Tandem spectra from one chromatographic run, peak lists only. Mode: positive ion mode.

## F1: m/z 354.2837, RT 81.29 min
- Vs (over 50%): 103.059	175.033
- S (20 to 50%): 337.202
- M (5 to 20%): 336.323

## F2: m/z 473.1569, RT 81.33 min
- Vs (over 50%): 195.035
- S (20 to 50%): 237.082
- M (5 to 20%): 103.075	116.968	255.119	361.155	417.216
- W (up to 5%): 100.112	104.079	123.119	137.057	181.083	195.098	209.076	234.210	242.934	267.120	281.131	296.941	325.160	341.158	359.864

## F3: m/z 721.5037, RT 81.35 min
- Vs (over 50%): 184.072
- M (5 to 20%): 100.112	185.076
- W (up to 5%): 181.082	195.100	350.685	353.932	355.357	444.652	494.574	678.613	715.975

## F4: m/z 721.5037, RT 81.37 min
- Vs (over 50%): 661.467	703.416
- S (20 to 50%): 183.986	591.421	623.436
- M (5 to 20%): 475.363	517.296	559.408	575.470	578.525	589.401	595.412	597.557	605.534	633.527	645.543	647.497	663.571	664.778	676.723	686.770	704.811

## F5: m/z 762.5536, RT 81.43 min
- Vs (over 50%): 663.468
- S (20 to 50%): 184.015
- M (5 to 20%): 607.415	744.771
- W (up to 5%): 577.580	621.562	664.458	745.819

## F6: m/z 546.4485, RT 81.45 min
- Vs (over 50%): 447.352
- S (20 to 50%): 529.492
- M (5 to 20%): 528.521
- W (up to 5%): 289.189	457.327	488.395	510.683	527.795

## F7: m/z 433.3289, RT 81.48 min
- Vs (over 50%): 127.064	141.063	275.042	289.058
- S (20 to 50%): 85.076	293.102	307.182	320.910	322.883	415.330
- M (5 to 20%): 99.074	148.962	319.041	373.265	416.244
- W (up to 5%): 209.019	210.999	321.941	345.162	375.301	397.344	414.468

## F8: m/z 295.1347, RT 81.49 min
- Vs (over 50%): 237.130	277.193
- M (5 to 20%): 123.043	137.105	149.144	157.176	159.134	221.217	235.064	249.200	259.263	278.265
- W (up to 5%): 151.096	165.153	177.229	181.095	193.135	207.209	236.053	253.118	263.284	267.311

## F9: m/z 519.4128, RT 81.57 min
- Vs (over 50%): 501.494
- S (20 to 50%): 459.322
- M (5 to 20%): 255.199	283.278	313.218	327.293	387.230	431.467	445.336	457.517	460.382	461.477	474.317	483.481	500.510	502.466	503.295
- W (up to 5%): 239.234	281.139	371.302	403.241	473.475

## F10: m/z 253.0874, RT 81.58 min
- Vs (over 50%): 168.983
- S (20 to 50%): 108.926	211.030
- M (5 to 20%): 100.112	116.967	126.936	132.962	150.973	195.035
- W (up to 5%): 95.085	109.101	123.080	150.955	179.067	193.001	193.122	195.100	211.153	217.157	235.166

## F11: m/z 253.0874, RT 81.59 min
- Vs (over 50%): 211.006	235.132
- S (20 to 50%): 195.098
- M (5 to 20%): 59.075	169.107	193.036	207.220	217.248	236.189
- W (up to 5%): 123.106	125.013	137.026	139.110	151.125	165.053	175.141	177.167	179.129	193.964	197.123	211.863	225.283

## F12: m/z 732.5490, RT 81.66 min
- Vs (over 50%): 183.985
- M (5 to 20%): 714.797	715.582
- W (up to 5%): 591.603	672.715	713.961

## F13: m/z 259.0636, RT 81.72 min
- Vs (over 50%): 216.965	241.118
- S (20 to 50%): 156.937	185.154	199.123	201.035	227.149	231.207	242.150
- M (5 to 20%): 131.064	146.951	149.025	153.103	175.063	177.136	197.098	203.149	213.131	214.068	216.048	224.063	240.210

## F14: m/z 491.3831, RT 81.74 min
- Vs (over 50%): 473.433
- S (20 to 50%): 431.192	433.322
- M (5 to 20%): 359.133	391.368	392.352	403.299	419.210	434.372	435.227	446.438	450.038	455.336	456.236	474.323	482.938
- W (up to 5%): 305.202	361.251	377.324	389.433	463.429	472.346

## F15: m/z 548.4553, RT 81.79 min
- Vs (over 50%): 449.360	530.542
- S (20 to 50%): 475.426	488.380	490.384	503.306	512.381	531.411
- M (5 to 20%): 195.075	305.208	306.206	341.333	417.503	418.306	436.525	448.387	460.760	487.505	489.252	513.356	529.624	539.953

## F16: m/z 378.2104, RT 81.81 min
- Vs (over 50%): 360.381	361.218
- S (20 to 50%): 318.297	319.273	320.172	343.210
- M (5 to 20%): 97.029	99.078	113.095	115.090	123.000	184.944	195.160	248.150	289.323	307.199	315.153	333.274	336.313	342.405	359.306	362.082

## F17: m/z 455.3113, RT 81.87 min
- Vs (over 50%): 437.344
- S (20 to 50%): 315.169	325.164	395.289	399.053	438.352
- M (5 to 20%): 194.871	209.098	237.175	267.170	269.244	295.228	307.338	323.128	329.245	367.178	381.319	394.260	397.317	409.325	413.269	419.422

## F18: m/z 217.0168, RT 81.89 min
- Vs (over 50%): 157.120	173.089	199.026
- S (20 to 50%): 155.034	175.995
- M (5 to 20%): 115.035	129.035	144.896	147.112	158.055	159.100	173.916	175.145	181.185	189.223	199.958
- W (up to 5%): 119.045	121.054	135.076	160.100	161.111	185.121

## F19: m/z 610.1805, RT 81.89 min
- Vs (over 50%): 355.068
- S (20 to 50%): 221.083	285.008
- M (5 to 20%): 149.044	239.094	281.050	283.262	299.061	344.975	400.984	415.035	418.994
- W (up to 5%): 100.112	167.055	225.042	266.998

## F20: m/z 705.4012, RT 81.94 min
- Vs (over 50%): 184.072	259.063
- S (20 to 50%): 469.328
- M (5 to 20%): 100.113	181.082	185.075	255.117	453.216	579.361
- W (up to 5%): 97.114	123.042	156.070	174.792	211.094	253.138	361.822	380.893	396.071	427.366	475.678	512.898	652.795

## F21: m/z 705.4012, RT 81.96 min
- Vs (over 50%): 259.025	469.333
- S (20 to 50%): 687.622
- M (5 to 20%): 184.030	575.373	579.466	645.457	686.889
- W (up to 5%): 403.238	427.181	449.372	491.316	501.303	515.519	559.417	573.509	587.573	617.563	631.539	647.597	671.612	688.557

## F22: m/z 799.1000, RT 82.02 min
- Vs (over 50%): 184.072
- S (20 to 50%): 146.981	429.063	739.558
- M (5 to 20%): 100.112	123.080	123.115	138.020	150.963	185.076	265.864	287.735	314.921	428.064	481.066	593.582	603.444	680.146	693.889	747.546	755.483	781.667

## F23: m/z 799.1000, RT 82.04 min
- Vs (over 50%): 739.650	740.651	781.708
- S (20 to 50%): 183.978	657.679	755.492	780.739
- M (5 to 20%): 429.172	524.523	539.470	555.410	595.328	615.642	637.458	653.497	675.294	683.491	710.742	738.786	741.769	756.699	763.861

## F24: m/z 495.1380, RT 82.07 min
- Vs (over 50%): 259.064
- S (20 to 50%): 383.139	439.201
- M (5 to 20%): 327.076

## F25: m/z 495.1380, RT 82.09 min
- Vs (over 50%): 259.032
- S (20 to 50%): 439.209
- M (5 to 20%): 435.361	476.487	477.392
- W (up to 5%): 383.164	437.255

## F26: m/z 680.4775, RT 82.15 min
- Vs (over 50%): 662.492
- S (20 to 50%): 624.545	663.514
- M (5 to 20%): 606.494	617.480	620.520	622.514	623.565	627.065	645.228
- W (up to 5%): 425.187	448.270	450.326	452.472	565.586	568.453	595.313	604.585	608.573	619.508	621.659	635.446

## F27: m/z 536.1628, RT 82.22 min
- Vs (over 50%): 149.044	281.050	299.060
- S (20 to 50%): 344.974	415.034
- M (5 to 20%): 100.112	167.054	221.083	223.062	225.042	239.093	326.964	341.016	359.026	417.855	476.869
- W (up to 5%): 147.065	302.907	320.918	322.913	358.842

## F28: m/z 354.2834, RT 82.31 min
- Vs (over 50%): 103.053	175.053
- S (20 to 50%): 337.242

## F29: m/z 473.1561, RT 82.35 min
- Vs (over 50%): 195.035
- S (20 to 50%): 237.082
- M (5 to 20%): 103.075	116.968	255.118	267.118	296.940	361.154	417.217
- W (up to 5%): 100.112	123.041	126.972	135.117	192.957	209.078	259.897	313.010	341.152	412.978	467.385

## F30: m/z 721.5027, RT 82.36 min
- Vs (over 50%): 184.072
- M (5 to 20%): 185.076
- W (up to 5%): 95.086	100.112	123.041	154.048	162.140	181.082	197.076	235.818	258.098	540.467	554.057

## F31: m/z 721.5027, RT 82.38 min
- Vs (over 50%): 661.526	703.459
- S (20 to 50%): 183.970	623.494	633.520	647.547
- M (5 to 20%): 517.274	533.412	535.249	547.512	549.632	575.480	591.355	597.651	601.644	605.468	645.512	659.687	663.466	665.646	685.618	704.327

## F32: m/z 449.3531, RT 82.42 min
- Vs (over 50%): 141.118	142.072	290.133	291.130	431.373
- S (20 to 50%): 99.076	289.158	308.170	309.111	389.358
- M (5 to 20%): 143.168	148.988	307.237	361.334	413.505	430.507	432.378
- W (up to 5%): 123.053	288.362	391.393	403.370	433.245

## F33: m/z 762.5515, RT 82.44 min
- Vs (over 50%): 663.500
- S (20 to 50%): 184.013
- M (5 to 20%): 607.417	744.754
- W (up to 5%): 185.012	577.572	664.618	743.865	745.760

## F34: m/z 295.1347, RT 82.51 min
- Vs (over 50%): 237.033	277.147
- M (5 to 20%): 123.036	149.048	157.045	207.080	235.119	249.176	253.145	259.120	267.248	278.098
- W (up to 5%): 109.147	137.077	179.151	197.210	221.175	238.079	241.196	251.179	263.229	276.167

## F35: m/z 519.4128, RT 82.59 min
- Vs (over 50%): 501.349
- S (20 to 50%): 459.310	461.367	502.336
- M (5 to 20%): 195.147	255.006	281.008	313.163	325.218	371.250	387.228	403.297	419.278	420.407	431.423	443.289	445.349	462.441	473.456	474.415	483.467	503.134

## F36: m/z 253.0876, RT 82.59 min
- Vs (over 50%): 168.983
- S (20 to 50%): 108.926	211.030
- M (5 to 20%): 100.112	116.968	126.937	132.962	195.035
- W (up to 5%): 95.085	109.101	123.080	123.116	149.132	150.973	179.067	195.100	211.152	217.158	235.165

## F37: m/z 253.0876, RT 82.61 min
- Vs (over 50%): 210.978	235.121
- M (5 to 20%): 168.917	193.077	194.978	217.157
- W (up to 5%): 100.103	111.092	125.114	137.085	155.112	165.028	177.115	179.178	197.063	207.250	209.139	210.106	236.099

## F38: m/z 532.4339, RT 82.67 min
- Vs (over 50%): 514.477	515.382
- S (20 to 50%): 433.371
- M (5 to 20%): 123.110	321.322	402.280	432.450	471.439	472.398	473.272	474.408	487.443	490.318	496.503	497.337
- W (up to 5%): 297.104	375.238	384.226	387.331	469.363	475.405	486.538

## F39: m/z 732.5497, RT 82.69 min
- Vs (over 50%): 184.004
- M (5 to 20%): 714.708	715.544
- W (up to 5%): 591.687	672.634	674.983	714.043

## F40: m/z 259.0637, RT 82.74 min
- Vs (over 50%): 217.058	241.219	242.229
- S (20 to 50%): 199.163	201.159
- M (5 to 20%): 131.086	135.120	151.126	156.989	175.118	185.225	187.116	198.163	203.199	205.189	213.157	218.156	223.223	230.286	240.296	259.066
- W (up to 5%): 224.105

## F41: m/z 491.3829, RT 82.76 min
- Vs (over 50%): 473.400
- S (20 to 50%): 431.316	433.377	474.346
- M (5 to 20%): 329.238	392.324	403.298	417.311	435.279	449.967	455.362	463.464	482.925
- W (up to 5%): 193.142	255.106	361.241	363.660	377.368	401.386	434.511	446.413	447.406

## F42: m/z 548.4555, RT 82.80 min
- Vs (over 50%): 530.480	531.456
- S (20 to 50%): 449.369	488.415	490.345	529.637
- M (5 to 20%): 305.297	306.156	418.312	446.450	448.424	460.544	461.326	463.181	474.525	475.430	486.461	489.452	503.412	512.530	513.431	518.371

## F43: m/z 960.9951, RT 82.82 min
- Vs (over 50%): 943.924
- S (20 to 50%): 756.713	902.859	925.964	942.935
- M (5 to 20%): 677.393	771.216	831.712	854.847	875.896	900.828	901.799	925.170	927.078
- W (up to 5%): 575.658	598.456	719.611	776.875	802.016	830.936	842.525	905.230

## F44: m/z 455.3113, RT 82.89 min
- Vs (over 50%): 437.218
- S (20 to 50%): 325.155	395.224	438.296
- M (5 to 20%): 209.059	237.092	251.112	267.172	295.180	307.304	315.115	323.162	329.204	351.148	353.144	367.287	381.253	397.227	399.101	410.348	413.282	446.913

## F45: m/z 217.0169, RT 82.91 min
- Vs (over 50%): 157.039	173.050	199.083
- S (20 to 50%): 155.152	158.046	175.044	175.975
- M (5 to 20%): 147.099	159.197	174.064	189.125	200.159
- W (up to 5%): 111.124	119.097	125.036	135.111	143.024	145.170	155.971	161.161	183.231	185.225

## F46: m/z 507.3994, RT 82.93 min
- Vs (over 50%): 462.438	489.377
- S (20 to 50%): 447.217	449.753	461.419
- M (5 to 20%): 333.045	419.349	433.327	445.431	471.422	490.361
- W (up to 5%): 151.029	181.169	321.275	345.142	377.277	383.388	393.363	407.278	435.302	463.395	472.450

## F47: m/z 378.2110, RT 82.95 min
- Vs (over 50%): 360.365	361.164
- S (20 to 50%): 318.185	343.235
- M (5 to 20%): 97.108	99.110	110.990	113.078	137.081	157.132	185.097	248.076	289.139	291.182	315.313	317.170	319.219	320.248	333.194	336.183	342.386	359.301

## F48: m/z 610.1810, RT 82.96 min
- Vs (over 50%): 355.068
- S (20 to 50%): 221.083	285.008	299.060
- M (5 to 20%): 149.044	239.094	266.997	281.050	283.262	400.982	415.034	418.992
- W (up to 5%): 100.112	167.055	225.041	255.231	344.975	489.050

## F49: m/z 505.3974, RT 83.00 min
- Vs (over 50%): 487.414
- S (20 to 50%): 445.415	447.228	460.356	488.325
- M (5 to 20%): 193.205	249.210	263.165	283.138	389.250	391.309	411.432	427.519	429.367	443.515	446.340	448.247	459.441	461.340	463.282	469.473	497.245

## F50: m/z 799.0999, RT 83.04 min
- Vs (over 50%): 184.072
- S (20 to 50%): 146.981	429.063	739.558
- M (5 to 20%): 95.084	100.111	120.966	185.077	271.200	296.828	314.924	317.672	357.749	379.030	427.064	433.151	456.047	634.488	649.178	727.197	740.560	791.329

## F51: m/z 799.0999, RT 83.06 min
- Vs (over 50%): 739.644
- S (20 to 50%): 740.661	755.609	780.761	781.822
- M (5 to 20%): 184.079	429.190	525.577	605.355	611.387	637.686	652.599	657.597	675.537	725.641	738.530	741.450	742.550	756.541	763.635	764.635	765.614

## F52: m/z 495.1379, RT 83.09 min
- Vs (over 50%): 259.064
- S (20 to 50%): 439.202
- M (5 to 20%): 383.139

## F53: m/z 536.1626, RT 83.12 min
- Vs (over 50%): 149.044	281.050	299.060
- S (20 to 50%): 344.975	415.035
- M (5 to 20%): 100.112	167.054	221.083	223.063	239.093	341.016	359.027	417.855	476.869
- W (up to 5%): 147.065	225.041	302.908	320.918	322.913	326.964	358.843	503.102

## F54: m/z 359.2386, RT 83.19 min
- Vs (over 50%): 341.230	342.220
- S (20 to 50%): 271.096	299.081	314.267	317.073
- M (5 to 20%): 123.063	137.075	179.159	197.067	211.087	221.139	229.268	237.055	241.014	249.182	255.206	257.130	260.162	285.272	313.264	316.268

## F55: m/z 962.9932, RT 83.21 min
- Vs (over 50%): 904.942	945.826	963.002
- S (20 to 50%): 944.903
- M (5 to 20%): 311.128	511.608	658.502	689.738	706.365	718.760	757.628	801.734	816.828	874.915	878.629	888.747	902.005	902.791	903.775	920.899	927.041	927.864

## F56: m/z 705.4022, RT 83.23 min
- Vs (over 50%): 259.008	469.309
- M (5 to 20%): 183.979	579.507	645.414	687.696
- W (up to 5%): 449.386	501.300	559.520	573.465	575.505	631.449	646.623	647.487	659.640	669.494	671.044	686.908	688.659

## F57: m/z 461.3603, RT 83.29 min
- Vs (over 50%): 149.023
- M (5 to 20%): 100.112	181.082	255.119	269.133	387.169
- W (up to 5%): 137.056	178.036	183.060	195.097	202.941	223.252	307.692	313.163	315.312	329.157	331.108	349.023	415.948

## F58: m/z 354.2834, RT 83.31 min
- Vs (over 50%): 103.045	175.064
- S (20 to 50%): 337.229

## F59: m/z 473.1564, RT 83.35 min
- Vs (over 50%): 195.035
- S (20 to 50%): 237.082
- M (5 to 20%): 103.075	116.968	255.119	361.156	417.218
- W (up to 5%): 109.101	123.041	181.082	193.083	195.099	209.077	253.141	267.120	281.136	296.940	313.159	341.155	386.841

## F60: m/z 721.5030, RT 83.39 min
- Vs (over 50%): 184.072
- M (5 to 20%): 185.076
- W (up to 5%): 100.112	123.041	124.999	181.869	241.008	252.873	310.293	339.849	378.763	429.510	443.101	594.555

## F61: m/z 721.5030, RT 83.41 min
- Vs (over 50%): 184.045	661.545	703.718
- S (20 to 50%): 533.448	597.588	623.654	647.502	663.385
- M (5 to 20%): 387.345	405.224	461.285	465.548	477.332	505.119	547.432	589.587	591.302	621.431	633.515	676.296	702.848	704.751

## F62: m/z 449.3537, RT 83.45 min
- Vs (over 50%): 141.094	142.094	289.079	290.189	291.188	431.333
- S (20 to 50%): 85.100	99.094	308.248	309.252	389.243
- M (5 to 20%): 86.095	100.115	143.023	149.050	307.233	361.324	390.295	391.386	413.410	432.211	433.070

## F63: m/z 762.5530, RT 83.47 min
- Vs (over 50%): 663.418
- S (20 to 50%): 183.975
- M (5 to 20%): 607.479	744.638
- W (up to 5%): 577.517	664.453	702.568	717.676	743.744	745.694

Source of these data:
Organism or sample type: Mus musculus
Instrument: LTQ Orbitrap Velos Pro
Method: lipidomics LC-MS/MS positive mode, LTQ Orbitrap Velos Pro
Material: lung
Time: 7 days
Dataset: Mouse lung lipidomics response to a wild type infectious clone of H7N9 Influenza virus and mutants
Repository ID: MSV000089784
